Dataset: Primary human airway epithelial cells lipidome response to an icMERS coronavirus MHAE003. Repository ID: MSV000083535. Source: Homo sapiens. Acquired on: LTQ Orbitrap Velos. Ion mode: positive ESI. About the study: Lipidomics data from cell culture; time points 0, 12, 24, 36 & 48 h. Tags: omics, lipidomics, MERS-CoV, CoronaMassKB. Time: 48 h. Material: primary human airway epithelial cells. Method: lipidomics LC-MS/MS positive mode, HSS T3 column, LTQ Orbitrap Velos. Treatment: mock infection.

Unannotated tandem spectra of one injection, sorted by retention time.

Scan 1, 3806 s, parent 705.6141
(184.1813,46)
(185.2044,5)
(423.4829,5)
(449.6665,5)
(564.6741,12)
(576.4370,5)
(579.5614,4)
(593.6757,4)
(607.8290,11)
(644.8913,5)
(646.0715,9)
(646.8966,6)
(647.8752,9)
(649.7319,15)
(659.1035,6)
(669.9335,7)
(674.0903,5)
(686.9738,41)
(687.9020,100)
(688.7825,16)

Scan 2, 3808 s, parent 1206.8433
(355.4413,11)
(462.4167,8)
(509.4751,5)
(528.4664,7)
(620.7426,10)
(630.4911,10)
(721.0639,8)
(814.6636,5)
(832.6990,12)
(955.1525,8)
(1042.1149,9)
(1043.1671,12)
(1044.1445,46)
(1045.1458,100)
(1094.6571,5)
(1095.4949,6)
(1149.3024,7)
(1189.2288,9)
(1190.4540,17)

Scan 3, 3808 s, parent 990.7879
(309.2986,13)
(511.3789,8)
(530.7162,12)
(531.6820,11)
(554.8748,10)
(572.9005,11)
(577.7452,8)
(585.6813,16)
(603.8540,52)
(604.8384,10)
(605.6311,8)
(611.8143,9)
(619.7998,9)
(631.9049,13)
(657.7682,29)
(673.7412,19)
(683.4650,14)
(707.6975,8)
(746.8810,9)
(772.7305,14)
(796.7029,8)
(844.9843,10)
(889.6299,12)
(893.2014,59)
(906.1849,8)
(909.8408,17)
(914.7350,14)
(922.0809,17)
(930.9097,23)
(933.2146,11)
(940.1384,39)
(955.1266,14)
(956.5504,29)
(959.1196,9)
(973.0983,100)
(973.9202,11)

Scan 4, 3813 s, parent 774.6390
(184.1910,100)
(633.8672,75)
(756.0208,6)
(756.9475,13)

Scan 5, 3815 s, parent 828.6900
(184.2153,100)
(643.9375,15)
(666.9280,8)
(686.9557,7)
(687.8777,77)
(811.0444,43)

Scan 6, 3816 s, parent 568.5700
(313.2766,34)
(532.7872,5)
(549.7807,15)
(550.7881,100)
(551.8525,10)

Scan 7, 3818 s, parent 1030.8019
(400.3132,5)
(402.4778,10)
(428.3613,58)
(429.3964,5)
(430.5060,15)
(444.5040,6)
(454.5227,11)
(470.5011,4)
(625.7725,22)
(651.7898,6)
(697.6200,14)
(721.7142,17)
(722.9747,8)
(723.7141,100)
(724.3522,9)
(725.6674,7)
(749.8138,33)
(751.7784,9)
(935.9119,6)
(971.1522,6)
(996.0225,6)
(1013.1263,17)
(1013.9879,5)

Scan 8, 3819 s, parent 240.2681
(57.0422,4)
(58.0219,14)
(136.1771,9)
(140.1525,10)
(141.1846,19)
(143.0560,6)
(154.1060,10)
(165.1929,14)
(169.1498,14)
(183.1814,100)
(183.8854,7)
(212.1971,10)
(224.2228,12)

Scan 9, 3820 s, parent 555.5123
(201.2173,100)
(202.1763,4)
(499.6903,5)
(520.8379,8)
(536.7801,9)
(537.7204,20)
(538.7986,15)

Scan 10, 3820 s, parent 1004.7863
(339.9569,10)
(400.3088,49)
(402.3850,71)
(417.3715,13)
(418.5123,14)
(420.4657,10)
(428.4428,36)
(430.4125,11)
(446.3245,25)
(482.7827,12)
(496.7334,12)
(509.6868,18)
(599.7819,26)
(625.8201,23)
(674.7819,14)
(695.7954,59)
(697.7544,69)
(722.8396,18)
(723.7952,100)
(725.8083,72)
(731.5681,15)
(842.7437,15)
(885.0118,11)
(911.1781,16)
(923.6053,24)
(942.1288,14)
(945.0149,24)
(959.4060,18)
(969.0217,23)
(970.0499,22)
(973.1775,20)
(975.1313,11)
(976.0548,13)
(986.3138,24)
(987.0970,83)
(988.0656,22)

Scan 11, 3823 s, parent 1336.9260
(414.7111,23)
(419.7889,28)
(440.1155,67)
(495.6671,75)
(506.2897,28)
(525.9926,31)
(585.9844,37)
(616.9387,40)
(701.5895,27)
(706.8995,28)
(713.6248,51)
(723.9243,46)
(727.9622,27)
(749.8881,46)
(770.2454,33)
(791.8705,100)
(868.7312,31)
(928.2158,37)
(1025.2349,38)
(1053.9526,25)
(1060.7368,36)
(1064.2260,71)
(1070.9445,75)
(1103.9017,32)
(1105.4830,67)
(1107.1798,81)
(1121.2731,68)
(1123.4619,29)
(1128.3896,37)
(1175.0510,53)
(1203.6277,52)
(1263.3254,30)
(1292.3842,35)
(1300.5243,49)
(1319.4402,64)
(1324.2015,68)

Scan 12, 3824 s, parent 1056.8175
(372.3823,6)
(414.3917,6)
(428.3744,42)
(437.3708,11)
(454.4431,31)
(463.3116,16)
(469.4756,6)
(470.4729,7)
(482.5043,5)
(496.5783,7)
(522.8250,5)
(577.9388,7)
(603.8400,10)
(604.8072,12)
(605.8379,29)
(651.7941,19)
(674.6815,6)
(693.7869,5)
(721.7271,6)
(723.8263,27)
(749.0239,18)
(749.7893,100)
(775.8896,15)
(776.7491,6)
(790.8390,5)
(867.9578,8)
(881.9750,35)
(896.0016,42)
(910.0190,7)
(941.4200,6)
(996.9742,14)
(998.8524,11)
(1025.1842,5)
(1038.3065,14)
(1039.2686,34)
(1040.2001,8)

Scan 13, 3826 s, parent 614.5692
(118.1226,8)
(292.2999,14)
(296.3311,4)
(370.3677,5)
(371.3707,9)
(385.3849,5)
(399.4019,6)
(427.4376,6)
(483.5333,7)
(496.5447,18)
(497.5483,100)
(551.5955,31)

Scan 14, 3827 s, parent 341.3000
(79.0440,7)
(85.1167,27)
(95.1253,100)
(98.1028,10)
(109.1167,78)
(110.1429,10)
(121.1260,20)
(122.1128,15)
(123.1409,85)
(125.1665,20)
(135.1523,33)
(137.1526,76)
(151.1537,34)
(152.1999,8)
(163.2002,11)
(168.2192,6)
(187.2368,6)
(193.2490,13)
(248.3000,62)
(268.1719,9)
(286.2938,16)

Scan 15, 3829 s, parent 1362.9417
(318.7864,100)
(378.1528,30)
(575.4436,41)
(613.9623,28)
(624.1706,31)
(628.4442,41)
(629.8185,28)
(649.0352,47)
(651.1807,45)
(661.4559,50)
(682.5754,29)
(702.5549,33)
(714.0942,66)
(725.8054,28)
(735.0886,33)
(861.9674,64)
(921.5430,30)
(952.1320,46)
(965.8052,40)
(992.2764,69)
(993.6642,40)
(997.2948,30)
(999.0758,57)
(1052.5531,36)
(1064.7714,66)
(1071.2095,95)
(1078.7235,31)
(1082.4493,33)
(1109.6608,52)
(1177.8212,52)
(1191.9994,42)
(1284.9214,85)
(1289.4998,26)
(1342.2599,34)
(1345.0873,67)
(1345.8680,37)

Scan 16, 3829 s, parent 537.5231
(123.0424,7)
(127.1145,15)
(141.1590,26)
(225.2610,35)
(280.6915,16)
(282.2069,17)
(477.6958,5)
(495.6916,9)
(504.3362,13)
(508.7260,10)
(509.8146,14)
(518.8570,21)
(520.1025,100)

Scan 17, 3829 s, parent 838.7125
(146.9815,18)
(184.0730,33)
(207.9973,10)
(654.6136,13)
(655.6192,100)
(779.6118,39)

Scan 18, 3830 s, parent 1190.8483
(265.1131,10)
(327.2833,14)
(438.4099,18)
(484.8695,15)
(537.5573,38)
(540.3474,11)
(566.6525,16)
(576.5781,11)
(588.7428,18)
(603.8799,18)
(632.5912,11)
(658.9920,31)
(670.6663,17)
(673.0649,14)
(685.2202,37)
(686.1974,44)
(687.0541,43)
(703.9278,59)
(705.1255,100)
(885.4563,12)
(910.8531,16)
(994.5839,11)
(1016.2775,17)
(1028.1399,33)
(1029.0935,92)
(1058.3047,11)
(1072.5977,12)
(1087.1036,21)
(1089.1232,27)
(1130.4279,14)
(1131.2490,19)
(1173.0425,49)
(1173.8004,19)
(1176.4728,27)
(1186.9104,10)
(1189.2639,13)

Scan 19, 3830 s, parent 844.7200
(184.0731,100)
(185.0767,27)
(186.0775,13)

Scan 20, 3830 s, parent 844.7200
(184.1628,46)
(185.1419,20)
(186.1937,12)
(659.8643,100)
(682.9873,4)
(826.9645,21)

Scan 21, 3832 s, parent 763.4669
(184.1029,15)
(283.1604,6)
(322.1042,23)
(407.4834,100)
(505.2669,5)
(506.3112,7)
(507.2903,5)
(508.3252,7)
(578.7208,12)
(621.8062,4)
(746.0752,21)
(746.7386,24)

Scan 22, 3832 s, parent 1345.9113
(551.4246,10)
(553.1725,9)
(641.8459,13)
(687.6369,19)
(705.2988,11)
(737.9640,10)
(749.8176,20)
(757.7963,15)
(759.8918,22)
(771.8174,11)
(792.8647,10)
(857.8223,22)
(867.6204,11)
(886.8329,26)
(935.4963,11)
(944.3931,21)
(983.9495,10)
(1004.0145,12)
(1007.8104,15)
(1012.9534,13)
(1039.9858,11)
(1064.9602,11)
(1095.0651,15)
(1131.3767,10)
(1137.2732,17)
(1148.7157,9)
(1206.4132,19)
(1209.4113,10)
(1230.1594,19)
(1231.0404,18)
(1238.8317,11)
(1292.8530,41)
(1302.3398,16)
(1311.5792,41)
(1327.5557,12)
(1328.5609,100)

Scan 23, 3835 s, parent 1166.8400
(239.1568,42)
(242.9471,25)
(284.2360,28)
(470.5453,27)
(537.6630,41)
(538.6244,56)
(551.4800,21)
(552.5114,23)
(562.4187,32)
(566.6980,63)
(567.6511,53)
(575.9525,58)
(578.6871,21)
(586.3840,21)
(590.9556,24)
(592.0356,21)
(606.4266,25)
(626.6489,23)
(660.8428,61)
(680.8649,59)
(742.3588,31)
(763.4460,26)
(815.2634,20)
(822.9967,34)
(838.8059,33)
(1025.4276,31)
(1048.9727,40)
(1053.0730,29)
(1069.3336,26)
(1073.2815,22)
(1107.2681,24)
(1109.3184,83)
(1135.2775,36)
(1136.4031,31)
(1149.2623,65)
(1150.2915,100)

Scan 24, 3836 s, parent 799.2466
(184.0992,100)
(184.9334,8)
(560.6673,5)
(658.8354,74)
(659.8031,37)
(740.8207,11)
(782.0083,44)
(782.9841,16)

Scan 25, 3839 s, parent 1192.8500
(320.2623,12)
(408.9747,20)
(411.4013,21)
(447.5190,15)
(490.4590,17)
(547.4380,15)
(588.6405,15)
(589.5878,13)
(613.8042,23)
(630.1151,25)
(638.6509,17)
(675.5343,23)
(676.8707,23)
(726.7579,11)
(761.3091,13)
(827.0939,13)
(829.1454,12)
(831.0521,14)
(832.9463,68)
(847.6570,32)
(899.2063,25)
(907.9901,20)
(974.3021,17)
(984.3831,12)
(992.2626,34)
(995.0582,27)
(1017.2858,18)
(1045.0623,14)
(1055.1132,24)
(1076.5862,21)
(1121.3724,16)
(1129.8854,47)
(1133.6484,19)
(1136.4403,16)
(1157.8508,14)
(1175.2645,100)

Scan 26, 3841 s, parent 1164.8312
(224.8475,20)
(257.8327,23)
(346.6846,22)
(465.8109,21)
(511.8585,59)
(522.4929,40)
(536.6654,50)
(575.6396,22)
(590.5961,29)
(647.8326,48)
(654.6560,17)
(658.9253,44)
(660.1577,21)
(662.5508,21)
(666.8934,77)
(667.6552,32)
(679.1297,26)
(747.7678,25)
(758.7312,17)
(796.0210,39)
(835.1207,17)
(836.7128,25)
(969.7201,19)
(982.8479,18)
(984.1588,28)
(993.7222,33)
(1002.1409,17)
(1007.9725,39)
(1096.8511,21)
(1111.6259,31)
(1117.5431,49)
(1138.5853,77)
(1147.0685,100)
(1148.3021,84)
(1160.6281,20)
(1164.8235,48)

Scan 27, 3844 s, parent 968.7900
(407.4953,34)
(531.7983,37)
(532.8747,22)
(562.7749,12)
(563.8654,11)
(577.8755,24)
(578.8533,20)
(590.0018,12)
(603.8151,45)
(611.9226,13)
(629.7280,16)
(644.6346,11)
(686.9420,15)
(688.8870,12)
(700.9005,13)
(712.0719,11)
(727.5841,14)
(754.1755,12)
(755.9973,16)
(774.9376,19)
(797.9397,12)
(828.9082,11)
(861.9493,11)
(870.0692,19)
(871.1907,17)
(896.1400,14)
(909.0441,19)
(911.1389,46)
(911.8875,13)
(933.1876,23)
(934.1268,29)
(936.1632,10)
(937.2075,11)
(950.1765,44)
(951.1249,100)
(952.2080,13)

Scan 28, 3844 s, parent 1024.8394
(438.4266,14)
(439.1429,5)
(448.5438,5)
(464.5620,30)
(561.7516,58)
(587.8268,40)
(700.8278,5)
(715.7678,5)
(717.7334,100)
(726.7762,10)
(743.7598,96)
(965.1798,5)
(966.4117,5)
(967.1095,10)
(1006.9532,11)

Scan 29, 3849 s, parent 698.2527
(149.0450,68)
(167.0555,27)
(221.0844,100)
(225.0430,98)
(227.0220,6)
(239.0949,69)
(281.0513,28)
(295.1032,38)
(299.0619,56)
(313.1138,7)
(355.0704,10)
(369.1220,15)

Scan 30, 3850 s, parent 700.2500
(149.0448,81)
(150.0435,8)
(151.0415,14)
(167.0552,30)
(168.0547,5)
(169.0519,5)
(209.0119,5)
(221.0841,100)
(222.0844,25)
(223.0805,30)
(225.0428,97)
(226.0432,22)
(227.0384,33)
(239.0946,66)
(240.0956,13)
(241.0908,19)
(281.0507,22)
(282.0518,9)
(283.0481,14)
(295.1029,26)
(296.1034,11)
(297.1006,16)
(299.0617,42)
(300.0619,17)
(301.0586,29)
(313.1143,6)
(355.0667,6)
(357.0679,7)
(369.1223,6)
(370.1228,4)
(371.1189,10)

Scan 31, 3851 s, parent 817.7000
(184.1269,100)
(185.1082,21)
(186.1507,10)
(632.9203,8)
(799.9302,34)

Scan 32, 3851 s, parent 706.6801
(184.0731,100)
(185.0762,15)
(252.2570,4)
(278.8740,4)
(366.1874,4)
(428.3257,4)
(695.0696,4)

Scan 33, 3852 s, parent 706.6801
(184.1187,46)
(185.0234,6)
(441.3944,12)
(497.5669,5)
(523.8389,4)
(551.8978,6)
(552.6361,7)
(561.6818,4)
(566.7335,5)
(605.3656,6)
(609.7952,33)
(618.0463,7)
(630.8267,7)
(631.9663,57)
(648.0750,9)
(649.7654,100)
(650.4172,10)
(651.7015,8)
(661.0475,4)
(661.8018,7)
(671.6901,6)
(672.5597,5)
(688.9218,23)
(689.7773,30)
(690.6909,8)

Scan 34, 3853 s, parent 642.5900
(343.3932,6)
(408.7315,10)
(410.7026,8)
(413.6733,4)
(469.7085,5)
(496.7555,6)
(497.7750,26)
(509.5578,5)
(523.7037,4)
(525.8326,5)
(607.8705,30)
(608.7182,6)
(612.8474,7)
(623.9017,48)
(624.8798,100)
(625.9088,34)

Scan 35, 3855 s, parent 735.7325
(184.1340,32)
(185.0934,5)
(594.9168,11)
(630.7887,35)
(648.8014,100)
(652.8680,12)
(653.8335,8)
(675.8633,4)
(677.9313,6)
(691.9341,5)
(700.9526,5)
(717.1082,9)
(717.9236,18)
(718.9698,6)

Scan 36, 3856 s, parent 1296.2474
(303.1278,27)
(308.3118,14)
(491.3302,16)
(495.6888,14)
(539.5873,13)
(578.7553,14)
(605.4855,15)
(607.6726,18)
(638.2008,11)
(639.6214,29)
(666.6068,18)
(690.7709,18)
(693.7661,14)
(709.7622,43)
(712.6802,15)
(731.9365,14)
(801.1132,15)
(815.4802,15)
(821.4402,23)
(874.1646,11)
(884.6729,11)
(938.3729,40)
(946.6980,23)
(980.2875,21)
(1022.5778,13)
(1067.1725,25)
(1142.8744,13)
(1154.7299,41)
(1197.4875,13)
(1198.5640,20)
(1209.3307,13)
(1242.2212,10)
(1252.4635,14)
(1256.9709,11)
(1260.7910,28)
(1278.2948,100)

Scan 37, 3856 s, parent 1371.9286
(507.1024,23)
(533.6102,27)
(547.7119,38)
(550.4807,40)
(586.4692,31)
(668.2173,25)
(769.3669,35)
(770.8159,28)
(798.5283,24)
(806.7893,22)
(822.6357,42)
(823.7505,100)
(824.7892,77)
(825.7791,79)
(849.9774,29)
(850.6600,26)
(972.1459,23)
(986.2733,26)
(1036.1917,26)
(1048.4039,32)
(1129.1367,45)
(1174.2495,47)
(1182.1541,51)
(1209.0060,45)
(1210.4985,25)
(1254.4470,29)
(1279.4034,50)
(1296.3469,36)
(1310.2057,53)
(1312.5935,30)
(1326.5680,34)
(1328.5171,34)
(1335.5499,35)
(1353.5569,59)
(1354.4622,65)
(1356.4624,84)

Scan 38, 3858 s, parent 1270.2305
(310.3092,19)
(345.8351,19)
(388.3922,15)
(396.4072,16)
(424.4505,18)
(471.5562,16)
(487.5815,18)
(496.7172,23)
(552.7637,15)
(587.9323,26)
(588.9102,14)
(639.0122,24)
(664.6732,22)
(737.1725,23)
(774.5088,24)
(794.8043,22)
(797.9020,48)
(799.1820,27)
(834.7964,18)
(904.1821,10)
(938.3136,36)
(948.9152,23)
(957.7988,14)
(992.5425,11)
(993.8792,12)
(1020.0800,51)
(1028.6901,13)
(1053.9315,15)
(1074.2169,10)
(1076.7908,22)
(1178.2003,18)
(1192.5455,25)
(1205.8734,44)
(1211.2843,12)
(1252.4363,100)
(1267.8405,13)

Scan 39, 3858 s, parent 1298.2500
(349.0581,15)
(476.9302,24)
(485.4661,14)
(492.7930,13)
(611.6284,10)
(684.4700,18)
(689.5250,17)
(711.7711,100)
(733.3268,19)
(737.9448,26)
(740.9941,15)
(751.8225,9)
(754.1290,9)
(755.4529,14)
(772.4584,8)
(788.5703,9)
(831.0442,11)
(942.7145,16)
(949.8539,12)
(971.8650,10)
(978.7286,10)
(988.0406,14)
(1003.0753,8)
(1026.7495,26)
(1029.8607,10)
(1036.7075,12)
(1096.4897,20)
(1105.9215,12)
(1171.0446,13)
(1180.8898,22)
(1210.0737,17)
(1240.5413,20)
(1266.4083,12)
(1271.8429,18)
(1280.6144,18)
(1281.3418,10)

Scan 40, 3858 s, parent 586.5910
(265.0562,100)
(341.1027,6)
(568.7394,6)
